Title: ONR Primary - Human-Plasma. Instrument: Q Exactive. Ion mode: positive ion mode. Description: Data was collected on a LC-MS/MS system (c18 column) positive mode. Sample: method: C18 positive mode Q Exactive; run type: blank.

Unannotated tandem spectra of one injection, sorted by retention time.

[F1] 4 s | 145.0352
84.9597: 26; 97.0075: 11; 102.9703: 7; 121.9660: 6; 122.0192: 100

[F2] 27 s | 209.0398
57.0578: 5; 84.9597: 57; 102.9700: 10; 143.9968: 9; 209.0397: 100

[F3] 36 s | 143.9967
84.9597: 100; 97.0075: 16; 102.9701: 25; 120.0235: 49; 120.9806: 13; 122.0191: 45

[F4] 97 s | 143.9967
84.9597: 100; 97.0076: 15; 102.9701: 25; 120.0235: 50; 120.9808: 14; 122.0191: 43

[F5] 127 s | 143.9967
56.9652: 4; 78.9972: 4; 84.9597: 100; 97.0075: 26; 102.0128: 4; 102.9702: 25; 120.0235: 64; 120.9807: 14; 122.0191: 62

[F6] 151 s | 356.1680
65.8836: 2; 66.8858: 2; 91.9103: 3; 133.9872: 2; 356.1694: 100

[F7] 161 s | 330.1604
73.0965: 9; 166.1977: 11; 330.1600: 100

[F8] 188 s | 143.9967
56.9651: 4; 60.9580: 7; 78.9971: 5; 79.0178: 10; 84.9597: 100; 88.0230: 8; 97.0076: 26; 102.0128: 5; 102.9701: 26; 120.0234: 69; 120.9808: 12; 121.9660: 6; 122.0191: 83

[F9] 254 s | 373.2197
52.3463: 5; 56.6966: 5; 138.3739: 8; 146.4106: 10; 373.2182: 100

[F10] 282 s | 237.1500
107.0275: 6; 158.0632: 6; 178.1226: 100; 181.8406: 6; 237.1468: 49

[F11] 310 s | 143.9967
56.9652: 17; 60.9580: 16; 62.9295: 17; 70.0128: 13; 79.0179: 86; 84.9597: 88; 88.0231: 73; 97.0076: 23; 102.9701: 15; 103.9555: 8; 120.0234: 30; 120.9649: 12; 120.9806: 9; 121.9660: 100; 122.0191: 100

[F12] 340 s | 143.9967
56.9651: 12; 60.9580: 12; 62.9294: 16; 70.0128: 12; 79.0179: 94; 84.9597: 62; 88.0230: 64; 97.0077: 7; 102.9700: 16; 103.9553: 11; 120.0234: 18; 120.9649: 7; 120.9807: 7; 121.9660: 100; 122.0190: 47
